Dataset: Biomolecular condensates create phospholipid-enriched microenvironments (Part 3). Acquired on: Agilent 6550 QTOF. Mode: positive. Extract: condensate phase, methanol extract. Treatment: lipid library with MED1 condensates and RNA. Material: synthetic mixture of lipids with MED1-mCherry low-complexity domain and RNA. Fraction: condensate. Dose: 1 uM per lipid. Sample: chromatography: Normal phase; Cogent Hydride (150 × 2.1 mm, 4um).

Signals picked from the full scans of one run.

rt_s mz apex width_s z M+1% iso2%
1346 267.158 1.1e4 12 - - -
1346 163.037 1.1e4 7 - - -
1351 265.251 1.1e4 13 - - -
1361 381.238 1.3e4 84 - - -
1362 327.205 1.2e4 12 - - -
1371 399.248 2.3e4 435 - - -
1374 315.982 1.3e4 32 - - -
1374 327.213 1.3e4 12 - - -
1375 353.239 2.9e4 349 - - -
1375 513.945 1.5e4 130 - - -
1377 299.161 1.1e4 8 - - -
1379 171.133 1.3e4 61 - - -
1384 318.938 4.3e4 160 - - -
1384 312.986 2.5e4 150 - - -
1385 367.222 2.7e4 449 - - -
1385 247.129 1.4e4 54 - - -
1385 332.954 1.3e4 36 - - -
1385 163.038 1.2e4 20 - - -
1389 327.205 1.3e4 23 - - -
1389 267.157 1.2e4 27 - - -
1390 327.998 2.9e4 139 - - -
1390 239.162 2.1e4 144 - - -
1393 314.983 2.0e4 159 - - -
1395 328.212 1.4e4 66 - - -
1395 249.219 1.3e4 7 - - -
1405 236.005 1.6e4 69 - - -
1405 247.129 1.5e4 12 - - -
1406 138.090 1.5e4 13 - - -
1407 357.989 1.7e4 192 - - -
1418 323.134 3.2e4 346 - - -
1418 306.129 2.5e4 306 - - -
1429 328.211 1.3e4 17 - - -
1437 327.205 1.3e4 15 - - -
1439 249.107 3.9e4 147 - - -
1441 267.157 1.3e4 8 - - -
1451 327.210 1.3e4 13 - - -
1462 318.937 2.2e4 53 - - -
1470 155.066 1.4e4 21 - - -
1473 236.004 1.3e4 31 - - -
1474 215.125 1.2e4 11 - - -
1477 427.279 1.3e4 96 - - -
1479 295.101 2.9e4 102 - - -
1485 313.196 9.4e3 5 - - -
1486 236.094 1.2e4 57 - - -
1491 367.171 1.1e4 70 - - -
1503 141.089 1.6e4 74 - - -
1511 219.101 7.2e3 8 - - -
1512 358.221 8.1e3 43 - - -
1513 279.228 6.5e3 42 - - -
1514 255.122 1.8e4 381 - - -
1515 285.208 6.5e3 6 - - -
1516 204.111 1.8e4 98 - - -
1516 223.123 8.6e3 48 - - -
1517 317.082 2.0e4 66 - - -
1517 328.211 1.6e4 118 - - -
1517 313.192 1.2e4 14 - - -
1517 111.087 6.5e3 10 - - -
1517 345.114 5.8e3 23 - - -
1518 328.110 6.0e3 19 - - -
1518 179.105 5.8e3 35 - - -
1518 255.192 5.1e3 33 - - -
1520 265.251 1.9e4 98 - - -
1520 265.213 6.5e3 30 - - -
1520 228.231 6.3e3 42 - - -
1521 254.146 7.0e3 46 - - -
1521 269.207 6.0e3 44 - - -
1521 291.156 5.9e3 7 - - -
1522 227.157 1.3e4 53 - - -
1522 259.198 1.1e4 27 - - -
1522 291.227 8.8e3 7 - - -
1522 181.121 7.8e3 52 - - -
1522 193.120 7.8e3 40 - - -
1522 309.281 5.6e3 10 - - -
1523 354.240 5.2e3 9 - - -
1523 243.166 4.6e3 20 - - -
1523 81.029 4.4e3 27 - - -
1524 342.225 1.3e4 62 - - -
1524 239.125 1.2e4 38 - - -
1524 287.233 8.5e3 42 - - -
1525 238.115 2.8e4 428 - - -
1525 279.191 2.3e4 218 - - -
1525 181.047 1.1e4 51 - - -
1525 155.030 8.2e3 29 - - -
1525 167.104 5.4e3 19 - - -
1525 299.228 4.6e3 11 - - -
1526 344.113 3.0e4 58 - - -
1526 267.228 6.5e3 23 - - -
1527 183.100 1.1e4 59 - - -
1527 197.079 8.8e3 36 - - -
1527 247.163 5.7e3 14 - - -
1527 241.141 5.3e3 13 - - -
1527 199.095 4.9e3 35 - - -
1527 177.124 4.6e3 9 - - -
1528 165.053 2.5e4 195 - - -
1528 296.217 2.4e4 193 - - -
1528 205.156 8.5e3 36 - - -
1528 301.140 7.8e3 34 - - -
1528 340.212 7.7e3 26 - - -
1528 227.127 7.6e3 18 - - -
1528 317.170 6.9e3 34 - - -
